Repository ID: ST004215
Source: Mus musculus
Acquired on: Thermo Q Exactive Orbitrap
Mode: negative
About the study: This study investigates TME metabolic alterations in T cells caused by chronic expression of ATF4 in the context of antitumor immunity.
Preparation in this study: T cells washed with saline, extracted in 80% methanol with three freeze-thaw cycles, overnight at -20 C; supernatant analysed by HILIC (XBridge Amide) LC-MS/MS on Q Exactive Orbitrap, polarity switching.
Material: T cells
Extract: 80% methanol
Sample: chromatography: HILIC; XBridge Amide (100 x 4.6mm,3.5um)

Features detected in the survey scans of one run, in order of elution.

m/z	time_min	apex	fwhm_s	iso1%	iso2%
181.0619	13.37	3.2e4	69	-	-
158.9247	13.37	2.3e4	34	-	-
218.0061	13.37	2.2e4	19	-	-
189.0670	13.37	2.1e4	100	-	-
89.0218	13.40	2.9e5	32	-	-
89.1126	13.40	2.2e5	31	-	-
130.0825	13.40	2.1e5	36	-	-
130.2428	13.40	1.7e5	48	-	-
129.0193	13.40	1.3e5	14	-	-
282.9706	13.40	8.8e4	19	-	-
116.0674	13.40	7.6e4	56	-	-
241.4786	13.40	7.5e4	27	30	-
119.0305	13.40	3.9e4	46	-	-
184.0727	13.40	3.6e4	86	-	-
157.1234	13.40	3.1e4	40	-	-
76.0122	13.40	2.2e4	29	-	-
267.2327	13.40	2.2e4	43	-	-
120.0383	13.43	2.1e5	31	-	-
89.0472	13.43	1.3e5	29	-	-
130.1271	13.43	9.6e4	29	-	-
169.0619	13.43	4.0e4	98	-	-
116.1051	13.43	3.4e4	71	-	-
165.0193	13.46	1.1e5	114	-	-
586.9341	13.46	6.6e4	27	-	-
742.0714	13.46	6.4e4	27	-	-
115.0036	13.46	6.4e4	97	-	-
493.9457	13.46	5.5e4	17	51	-
465.9820	13.46	3.8e4	34	-	-
404.9996	13.46	3.2e4	24	-	-
425.0803	13.46	3.0e4	7	-	-
300.9501	13.46	2.9e4	17	-	-
299.9553	13.46	2.3e4	15	-	-
237.0612	13.46	2.3e4	51	-	-
252.9601	13.49	5.1e4	19	-	-
273.4826	13.49	2.7e4	22	-	-
129.9329	13.52	1.1e5	43	-	-
229.1555	13.52	3.4e4	306	-	-
453.0666	13.55	7.9e4	28	-	-
558.0426	13.55	4.4e4	14	-	-
156.9977	13.55	4.2e4	17	-	-
174.9468	13.55	2.4e4	85	-	-
633.1290	13.57	2.9e5	14	22	8
226.0294	13.57	1.8e5	28	18	-
306.0661	13.57	1.1e5	12	28	-
147.0299	13.57	8.9e4	398	-	-
116.0758	13.57	7.2e4	52	-	-
655.1112	13.57	7.1e4	12	-	-
649.1025	13.57	6.0e4	16	-	-
149.0649	13.57	5.9e4	216	-	-
143.0541	13.57	4.8e4	297	-	-
671.0839	13.57	3.2e4	14	-	-
67.9077	13.57	2.7e4	12	-	-
131.0463	13.57	2.7e4	141	-	-
677.0948	13.57	2.7e4	12	-	-
133.0757	13.57	2.6e4	29	-	-
131.0765	13.57	2.3e4	22	-	-
96.9874	13.57	2.1e4	53	-	-
89.0217	13.60	2.7e5	12	-	-
127.0013	13.60	1.7e5	14	-	-
197.0930	13.60	3.3e4	188	-	-
152.0466	13.60	2.7e4	113	-	-
89.0479	13.63	7.2e4	12	-	-
316.0598	13.63	4.4e4	12	-	-
89.0022	13.66	1.3e5	41	-	-
130.0469	13.66	7.5e4	22	-	-
89.1134	13.69	2.0e5	9	-	-
88.9372	13.69	1.7e5	24	-	-
89.0152	13.69	7.8e4	12	-	-
130.0710	13.69	5.3e4	16	-	-
206.0821	13.69	2.5e4	149	-	-
141.0114	13.72	1.2e5	33	-	-
210.0883	13.72	1.1e5	420	-	-
253.2172	13.72	8.9e4	349	-	-
194.9465	13.72	7.5e4	145	-	-
85.0298	13.72	3.3e4	57	-	-
126.0197	13.72	3.1e4	387	-	-
141.0119	13.75	1.2e5	50	-	-
101.0355	13.78	8.3e4	454	-	-
156.9976	13.78	3.8e4	9	-	-
99.0086	13.78	3.1e4	57	-	-
118.8983	13.78	2.6e4	86	-	-
87.0453	13.78	2.1e4	59	-	-
131.0542	13.81	2.9e4	45	-	-
116.0793	13.81	2.8e4	42	-	-
298.9318	13.81	2.2e4	17	-	-
130.0824	13.83	1.9e5	67	-	-
185.0930	13.83	4.7e4	159	-	-
154.9283	13.83	3.5e4	96	-	-
180.0778	13.83	2.4e4	102	-	-
276.9496	13.83	2.1e4	84	-	-
130.0955	13.86	5.5e4	157	-	-
89.0143	13.86	3.7e4	7	-	-
137.0437	13.86	2.7e4	71	-	-
214.1445	13.86	2.5e4	10	-	-
207.0509	13.86	2.4e4	55	-	-
130.0728	13.86	2.1e4	21	-	-
89.0026	13.89	1.1e5	10	-	-
116.0674	13.89	7.2e4	19	-	-
153.0305	13.89	3.1e4	74	-	-
127.8832	13.89	2.2e4	59	-	-
127.0013	13.92	1.3e5	21	-	-
130.0476	13.92	8.8e4	38	-	-
220.0825	13.92	5.4e4	139	-	-
156.9976	13.92	4.5e4	28	-	-
119.0305	13.92	3.5e4	23	-	-
303.4582	13.92	2.4e4	29	-	-
119.0392	13.95	3.4e4	23	-	-
94.0298	13.95	2.8e4	48	-	-
295.1399	13.95	2.1e4	14	-	-
240.4848	13.98	2.1e5	19	-	-
130.2443	13.98	7.3e4	21	-	-
563.9687	13.98	7.2e4	21	35	-
240.9864	13.98	2.5e4	24	-	-
103.0229	13.98	2.4e4	74	-	-
623.9201	13.98	2.3e4	19	-	-
585.9511	13.98	2.1e4	24	-	-
402.0111	14.01	4.6e5	19	12	-
88.9373	14.01	1.1e5	14	-	-
89.0465	14.01	1.0e5	16	-	-
519.9328	14.01	8.4e4	17	-	-
282.4787	14.01	6.8e4	24	-	-
146.0458	14.01	5.3e4	410	-	-
525.9404	14.01	4.7e4	19	-	-
141.0668	14.01	3.1e4	52	-	-
541.9141	14.01	2.7e4	23	-	-
284.2674	14.01	2.7e4	152	-	-
88.8490	14.01	2.2e4	17	-	-
300.4580	14.01	2.2e4	19	-	-
200.1291	14.01	2.2e4	10	-	-
281.4800	14.04	4.8e5	19	24	-
503.9588	14.04	2.1e5	19	10	-
251.4694	14.04	5.5e4	16	-	-
162.0560	14.04	3.2e4	147	-	-
86.0251	14.04	2.6e4	95	-	-
130.0511	14.07	3.2e5	40	-	-
89.0475	14.07	1.4e5	24	-	-
124.0498	14.07	2.5e4	38	-	-
129.0193	14.09	1.8e5	17	-	-
134.0175	14.09	4.1e4	78	-	-
140.9720	14.09	4.0e4	21	-	-
293.1756	14.09	2.7e4	48	-	-
131.0599	14.09	2.2e4	47	-	-
165.0670	14.12	3.7e4	334	-	-
141.0625	14.12	3.3e4	28	-	-
205.0725	14.12	2.8e4	117	-	-
132.0300	14.12	2.5e4	85	-	-
182.0571	14.12	2.2e4	48	-	-
306.0764	14.12	2.1e4	29	-	-
116.0678	14.15	6.7e4	33	-	-
226.1195	14.15	4.7e4	252	-	-
129.9331	14.18	9.1e4	10	-	-
82.0300	14.18	2.4e4	23	-	-
88.9360	14.21	2.2e5	7	-	-
129.9308	14.21	1.5e5	7	-	-
140.8402	14.21	6.0e4	22	-	-
115.9397	14.21	5.4e4	19	-	-
89.0022	14.24	1.2e5	21	-	-
136.8916	14.27	4.3e4	73	-	-
119.0393	14.27	3.4e4	19	-	-
138.0562	14.27	2.1e4	62	-	-
78.9592	14.30	3.1e5	17	-	-
199.0724	14.30	3.6e4	164	-	-
176.0928	14.30	2.5e4	54	-	-
565.9484	14.30	2.1e4	28	-	-
301.4832	14.32	3.7e5	29	31	-
89.1130	14.32	3.0e5	10	-	-
120.0383	14.32	2.0e5	14	8	-
88.9373	14.32	1.4e5	9	-	-
89.0465	14.32	1.1e5	16	-	-
312.8227	14.32	1.0e5	353	-	-
127.0013	14.32	9.9e4	38	-	-
129.9329	14.32	9.2e4	7	-	-
89.0340	14.32	7.4e4	9	-	-
302.4817	14.32	7.2e4	17	-	-
272.4712	14.32	4.3e4	21	-	-
88.8489	14.32	3.4e4	31	-	-
128.1874	14.32	2.8e4	43	-	-
76.0123	14.32	2.6e4	33	-	-
232.0825	14.32	2.2e4	62	-	-
442.0172	14.35	4.2e5	28	15	-
271.4724	14.35	2.7e5	17	22	-
130.2429	14.35	2.0e5	10	-	-
543.9647	14.35	1.3e5	28	-	-
603.9744	14.35	8.3e4	17	-	-
559.9404	14.35	7.6e4	24	-	-
260.4877	14.35	7.1e4	28	-	-
116.0676	14.35	6.9e4	28	-	-
227.1035	14.35	4.0e4	42	-	-
581.9221	14.35	3.3e4	26	-	-
291.9445	14.35	2.7e4	16	-	-
625.9577	14.35	2.6e4	26	-	-
203.0825	14.35	2.1e4	43	-	-
89.0025	14.38	1.2e5	14	-	-
130.0970	14.38	4.6e4	100	-	-
96.0091	14.38	3.4e4	201	-	-
102.0195	14.41	4.9e5	12	-	-
89.1126	14.41	2.7e5	9	-	-
120.0383	14.41	2.4e5	24	7	-
78.9592	14.41	2.2e5	16	-	-
142.0872	14.41	3.9e4	97	-	-
92.0346	14.44	4.8e5	50	-	-
89.0348	14.44	7.9e4	9	-	-
130.1049	14.44	5.2e4	17	-	-
141.0304	14.44	3.3e4	43	-	-
140.9724	14.44	3.1e4	10	-	-
128.0397	14.44	3.0e4	33	-	-
282.2519	14.44	2.2e4	45	-	-
155.0825	14.47	4.0e4	124	-	-
157.0698	14.47	2.3e4	35	-	-
130.0511	14.50	3.1e5	21	-	-
130.1271	14.50	9.4e4	54	-	-
141.0627	14.50	2.9e4	36	-	-
130.2437	14.53	1.4e5	16	-	-
151.0235	14.53	2.3e4	50	-	-
147.0451	14.56	5.8e4	351	-	-
119.0304	14.56	3.8e4	59	-	-
267.2327	14.56	2.2e4	41	-	-
130.0829	14.58	2.0e5	62	-	-
89.0344	14.58	6.1e4	12	-	-
141.0301	14.58	2.3e4	10	-	-
134.8946	14.61	1.1e5	203	-	-
126.9050	14.61	7.7e4	439	-	-
89.0436	14.61	3.4e4	99	-	-
92.9280	14.61	2.9e4	211	-	-
72.9932	14.61	2.8e4	97	-	-
94.9251	14.61	2.2e4	17	-	-
130.0705	14.64	4.6e4	26	-	-
159.0298	14.67	2.8e4	190	-	-
116.0741	14.70	1.5e5	9	-	-
89.0336	14.70	7.3e4	19	-	-
118.0410	14.70	2.9e4	111	-	-
174.0561	14.70	2.9e4	155	-	-
124.0515	14.70	2.6e4	24	-	-
101.0606	14.70	2.5e4	38	-	-
140.9731	14.70	2.1e4	16	-	-
128.0717	14.73	1.6e5	454	-	-
104.0352	14.73	1.2e5	390	-	-
128.0314	14.73	2.5e4	12	-	-
173.0045	14.73	2.4e4	94	-	-
102.0196	14.76	5.0e5	9	-	-
141.0611	14.76	2.4e4	45	-	-
129.0193	14.82	1.3e5	16	-	-
89.0470	14.82	1.3e5	48	-	-
116.0677	14.82	6.8e4	42	-	-
116.1051	14.82	3.2e4	52	-	-
207.0509	14.82	2.7e4	14	-	-
139.0149	14.84	2.7e4	10	-	-
89.0220	14.87	2.7e5	19	-	-
89.1138	14.87	8.8e4	14	-	-
130.0709	14.87	5.3e4	10	-	-
142.9751	14.87	3.7e4	469	-	-
128.0402	14.87	3.3e4	43	-	-
145.0408	14.87	2.6e4	92	-	-
108.9018	14.87	2.1e4	16	-	-
130.0472	14.90	9.6e4	28	-	-
89.0351	14.93	5.5e4	9	-	-
69.0094	14.93	2.5e4	45	-	-
130.0825	14.96	1.9e5	42	-	-
116.0673	14.96	6.2e4	7	-	-
89.0135	14.96	3.0e4	24	-	-
282.2516	14.96	2.2e4	9	-	-
99.0087	14.99	3.4e4	59	-	-
172.0615	14.99	2.7e4	249	-	-
60.0198	14.99	2.3e4	14	-	-
89.0217	15.02	3.3e5	26	-	-
88.9374	15.02	1.3e5	12	-	-
192.0877	15.02	2.3e4	270	-	-
115.9417	15.05	3.0e4	19	-	-
228.0643	15.05	2.3e4	24	-	-
87.0453	15.05	2.2e4	251	-	-
89.1128	15.07	3.3e5	10	-	-
88.9359	15.07	2.7e5	9	-	-
130.2430	15.07	2.1e5	10	-	-
129.9305	15.07	1.8e5	7	-	-
116.2028	15.07	7.6e4	10	-	-
115.9396	15.07	6.3e4	7	-	-
131.0927	15.07	5.6e4	36	-	-
141.1926	15.07	4.9e4	10	-	-
119.1712	15.07	3.3e4	14	-	-
118.8981	15.07	3.1e4	31	-	-
128.1875	15.07	2.7e4	23	-	-
254.9675	15.07	2.7e4	313	-	-
278.9288	15.07	2.7e4	118	-	-
131.2287	15.07	2.4e4	45	-	-
265.0745	15.07	2.3e4	71	-	-
128.9014	15.07	2.1e4	19	-	-
130.0824	15.10	2.1e5	57	-	-
130.0832	15.10	1.8e5	21	-	-
173.0932	15.10	2.6e4	154	-	-
89.0149	15.13	8.6e4	28	-	-
116.0674	15.13	7.9e4	17	-	-
127.0013	15.13	7.6e4	26	-	-
141.0117	15.13	6.6e4	57	-	-
130.0700	15.13	5.8e4	16	-	-
99.0451	15.13	2.7e4	187	-	-
129.0508	15.13	2.4e4	26	-	-
120.0383	15.16	2.1e5	47	-	-
168.0431	15.16	8.9e4	69	-	-
89.0352	15.16	5.8e4	16	-	-
130.0715	15.16	3.9e4	19	-	-
169.0982	15.16	3.0e4	102	-	-
118.0226	15.16	2.6e4	168	-	-
267.2327	15.19	2.1e4	114	-	-
154.0274	15.28	2.0e5	76	-	-
140.0118	15.28	1.4e5	68	-	-
129.0193	15.28	1.3e5	52	-	-
116.0675	15.28	7.0e4	31	-	-
102.0560	15.28	5.3e4	354	-	-
116.1054	15.31	3.2e4	40	-	-
141.0621	15.31	2.1e4	132	-	-
89.1127	15.36	2.6e5	16	-	-
89.0468	15.36	1.3e5	16	-	-
103.0230	15.36	2.6e4	109	-	-
143.1076	15.36	2.3e4	88	-	-
60.0198	15.36	2.3e4	16	-	-
130.2431	15.39	1.6e5	12	-	-
129.9331	15.39	9.6e4	29	-	-
356.1036	15.39	5.1e4	26	-	-
128.0399	15.39	3.3e4	24	-	-
131.0763	15.39	2.5e4	23	-	-
94.9251	15.42	2.7e4	56	-	-
170.0459	15.42	2.1e4	45	-	-
88.9363	15.54	2.3e5	10	-	-
129.9312	15.54	1.5e5	10	-	-
227.2016	15.54	5.9e4	362	-	-
127.8829	15.54	2.1e4	97	-	-
127.0012	15.57	6.4e4	10	-	-
89.1139	15.57	4.2e4	9	-	-
173.1012	15.57	3.1e4	87	-	-
130.0659	15.57	2.1e4	38	-	-
120.0382	15.60	2.0e5	14	-	-
326.1106	15.60	5.6e4	349	-	-
145.0618	15.60	4.4e4	371	-	-
119.0394	15.60	4.3e4	38	-	-
128.0402	15.60	3.3e4	38	-	-
88.0043	15.63	7.7e4	469	-	-
89.0334	15.63	6.2e4	9	-	-
232.0825	15.63	2.6e4	12	-	-
135.0662	15.63	2.2e4	164	-	-
116.0678	15.65	6.7e4	33	-	-
123.9021	15.65	2.4e4	280	-	-
130.2446	15.68	4.7e4	17	-	-
89.0014	15.71	1.2e5	9	-	-
89.0341	15.71	9.7e4	14	-	-
130.0462	15.71	6.8e4	9	-	-
130.0735	15.71	3.0e4	45	-	-
211.1087	15.71	2.8e4	159	-	-
160.0615	15.74	5.8e4	314	-	-
136.0073	15.74	2.5e4	175	-	-
170.0460	15.74	2.3e4	35	-	-
158.9701	15.74	2.3e4	100	-	-
130.0823	15.77	2.2e5	35	-	-
119.0304	15.77	3.6e4	90	-	-
129.0508	15.77	2.7e4	54	-	-
103.0149	15.77	2.4e4	106	-	-
141.0111	15.80	4.6e4	21	-	-
152.0465	15.80	2.9e4	24	-	-
89.1127	15.83	2.8e5	12	-	-
130.2429	15.83	1.6e5	12	-	-
89.0024	15.83	1.6e5	21	-	-
129.0193	15.83	1.2e5	21	-	-
131.0842	15.83	1.0e5	38	-	-
130.0476	15.83	8.8e4	61	-	-
89.0341	15.86	7.7e4	22	-	-
89.0154	15.86	5.9e4	40	-	-
141.0114	15.86	4.6e4	21	-	-
128.0304	15.86	3.5e4	249	-	-
88.8490	15.86	2.6e4	21	-	-
128.1873	15.86	2.3e4	85	-	-
88.9373	15.89	1.0e5	16	-	-
120.0383	15.91	2.2e5	24	-	-
131.0349	15.91	1.8e5	22	-	-
89.0473	15.91	1.3e5	10	-	-
130.1264	15.91	7.8e4	33	-	-
156.9976	15.91	4.2e4	10	-	-
87.0202	15.94	9.9e4	465	-	-
116.0677	15.94	7.1e4	73	-	-
130.1044	15.94	5.6e4	33	-	-
269.2119	15.94	5.2e4	382	-	-
112.9993	15.94	5.0e4	483	-	-
141.0227	15.94	4.5e4	67	-	-
140.0354	15.94	4.3e4	232	-	-
131.0763	15.94	2.6e4	26	-	-
162.0308	15.94	2.1e4	14	-	-
89.0466	16.00	1.3e5	16	-	-
113.0608	16.00	2.8e4	213	-	-
269.2484	16.03	5.4e4	283	-	-
127.0012	16.03	4.8e4	9	-	-
134.8654	16.03	2.2e4	21	-	-
100.0402	16.09	2.8e4	273	-	-
137.9963	16.09	2.4e4	175	-	-
131.0662	16.09	2.3e4	10	-	-
184.0614	16.09	2.2e4	197	-	-
132.8678	16.14	4.9e4	54	-	-
130.0981	16.14	3.2e4	9	-	-
116.0760	16.17	8.0e4	109	-	-
338.9889	16.17	4.9e4	118	-	-
130.1054	16.17	3.1e4	12	-	-
129.0607	16.20	2.9e4	113	-	-
99.0087	16.23	3.0e4	116	-	-
